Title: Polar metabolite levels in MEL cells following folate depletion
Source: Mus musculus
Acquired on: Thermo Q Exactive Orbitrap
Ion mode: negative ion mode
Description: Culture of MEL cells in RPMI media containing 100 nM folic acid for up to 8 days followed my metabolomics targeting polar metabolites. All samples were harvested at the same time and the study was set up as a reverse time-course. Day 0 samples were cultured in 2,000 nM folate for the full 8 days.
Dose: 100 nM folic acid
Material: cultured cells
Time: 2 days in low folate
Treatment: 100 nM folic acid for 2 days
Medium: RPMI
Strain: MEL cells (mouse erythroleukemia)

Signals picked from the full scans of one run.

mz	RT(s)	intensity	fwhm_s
216.107	115	7.7e4	6
413.240	115	6.8e4	17
395.258	117	6.1e5	19
209.095	117	3.3e5	7
329.192	117	2.8e5	10
329.235	117	2.0e5	11
268.193	117	1.7e5	10
580.329	117	1.5e5	17
570.381	117	1.4e5	19
270.208	117	1.3e5	9
469.248	117	1.3e5	24
469.296	117	1.1e5	17
313.130	117	8.9e4	9
287.224	117	8.8e4	10
585.307	117	7.3e4	11
462.301	117	7.2e4	20
149.010	118	5.6e5	6
554.313	118	4.9e5	17
452.280	118	4.1e5	19
436.285	118	3.2e5	19
481.247	118	2.5e5	26
281.060	118	1.7e5	11
274.125	118	1.4e5	6
258.118	118	1.4e5	19
381.206	118	1.1e5	13
438.301	118	1.1e5	16
213.150	118	1.0e5	29
295.156	118	1.0e5	34
457.249	118	9.9e4	27
569.368	118	9.0e4	19
153.092	118	8.0e4	19
225.150	118	7.8e4	19
215.129	118	7.3e4	10
156.067	118	6.5e4	205
436.257	118	6.2e4	13
466.332	118	6.2e4	13
191.108	118	5.6e4	14
311.151	118	5.4e4	32
528.296	119	3.6e5	16
221.083	119	2.5e5	11
155.108	119	1.8e5	17
149.098	119	1.4e5	10
183.140	119	1.0e5	14
199.135	119	9.2e4	32
236.079	119	8.4e4	26
255.209	119	7.7e4	7
281.152	119	7.5e4	83
215.166	119	7.2e4	13
292.193	119	7.0e4	71
257.140	119	5.4e4	19
229.145	119	4.7e4	17
214.182	121	2.0e5	10
202.091	121	1.8e5	7
177.093	121	1.2e5	10
85.005	121	8.5e4	22
256.192	121	6.4e4	6
193.087	121	5.0e4	13
211.098	122	1.5e5	23
178.067	122	1.4e5	9
199.044	122	1.1e5	7
134.895	122	5.1e4	9
96.978	124	4.6e5	101
240.161	124	4.4e5	10
301.159	124	3.1e5	17
238.109	124	1.0e5	26
470.758	124	9.0e4	29
94.978	124	8.5e4	23
299.271	124	7.9e4	6
958.524	124	7.8e4	12
369.222	124	6.9e4	17
298.276	124	6.8e4	19
227.130	124	6.7e4	29
266.152	124	6.4e4	9
99.045	124	5.3e4	22
141.093	125	5.1e5	9
283.192	125	3.4e5	14
239.093	125	3.1e5	9
303.139	125	2.5e5	7
232.925	125	2.3e5	10
89.043	125	2.3e5	10
169.124	125	2.3e5	14
139.077	125	1.2e5	7
291.182	125	1.2e5	9
167.108	125	7.7e4	22
351.035	125	7.0e4	6
142.100	125	6.6e4	6
195.103	127	6.1e5	9
151.113	127	5.3e5	9
331.141	127	1.3e5	10
425.233	127	1.3e5	14
277.157	127	1.2e5	9
225.008	127	1.1e5	9
83.014	127	1.0e5	12
269.177	127	9.4e4	10
528.276	127	6.9e4	6
147.085	127	6.7e4	6
170.119	127	6.5e4	20
500.264	127	6.0e4	7
449.188	127	5.0e4	10
281.177	127	4.9e4	9
524.245	128	1.3e5	7
145.124	128	8.5e4	7
867.566	128	4.8e4	14
228.161	129	4.9e5	6
243.172	129	3.9e5	7
159.085	129	1.4e5	6
262.627	129	1.3e5	6
215.111	129	1.2e5	6
201.114	129	1.2e5	23
526.261	129	1.1e5	6
213.114	129	8.7e4	13
258.030	129	8.2e4	9
390.172	129	8.1e4	6
263.129	129	7.8e4	17
229.109	129	7.1e4	6
125.900	129	7.1e4	38
111.045	131	4.7e5	6
171.103	131	4.0e5	14
127.077	131	4.0e5	7
255.033	131	3.5e5	9
344.037	131	3.3e5	7
179.036	131	2.0e5	9
172.135	131	1.9e5	6
145.087	131	1.6e5	6
192.043	131	1.2e5	4
376.227	131	1.2e5	9
339.141	131	1.2e5	7
152.535	131	1.1e5	12
501.667	131	1.1e5	7
514.675	131	9.6e4	10
170.029	131	8.6e4	7
196.026	131	7.6e4	42
500.659	131	7.5e4	9
165.093	131	7.0e4	32
834.627	131	5.4e4	58
152.072	131	5.4e4	22
167.072	131	4.9e4	25
181.088	131	4.6e4	9
241.145	132	5.6e5	7
207.013	132	5.3e5	12
157.087	132	4.9e5	7
273.129	132	4.6e5	6
381.125	132	3.1e5	7
149.061	132	3.1e5	7
216.071	132	3.0e5	4
241.085	132	2.9e5	6
174.060	132	2.6e5	4
214.146	132	2.4e5	4
236.093	132	2.3e5	6
229.156	132	2.2e5	7
314.173	132	2.1e5	6
183.103	132	1.9e5	9
173.119	132	1.8e5	22
159.103	132	1.8e5	13
487.651	132	1.8e5	6
372.158	132	1.4e5	6
199.098	132	1.4e5	16
169.088	132	1.3e5	24
227.093	132	1.3e5	10
194.083	132	9.6e4	14
167.021	132	9.3e4	6
243.088	132	9.0e4	12
78.959	132	7.5e4	12
255.367	132	6.3e4	7
313.131	132	6.0e4	7
243.125	132	5.1e4	17
136.052	134	5.7e5	7
173.083	134	5.6e5	6
131.037	134	5.5e5	7
157.052	134	5.4e5	7
147.068	134	4.4e5	6
187.063	134	2.9e5	4
212.095	134	2.7e5	6
201.078	134	2.7e5	6
185.083	134	2.6e5	6
161.047	134	2.0e5	7
123.057	134	2.0e5	6
183.068	134	1.8e5	9
135.057	134	1.6e5	4
121.041	134	1.4e5	6
91.030	134	1.3e5	7
215.093	134	1.3e5	9
213.078	134	1.3e5	13
127.052	134	1.2e5	7
199.062	134	1.1e5	7
83.025	134	9.1e4	16
197.083	134	9.0e4	7
226.110	134	8.8e4	12
244.120	134	8.7e4	6
111.057	134	8.1e4	9
81.046	134	7.4e4	16
170.083	134	7.3e4	84
118.958	134	6.6e4	122
182.047	134	6.3e4	13
217.109	134	5.6e4	7
140.072	134	4.9e4	20
229.073	134	4.6e4	9
448.214	135	4.7e4	10
94.993	137	1.4e5	150
125.900	138	7.5e4	55
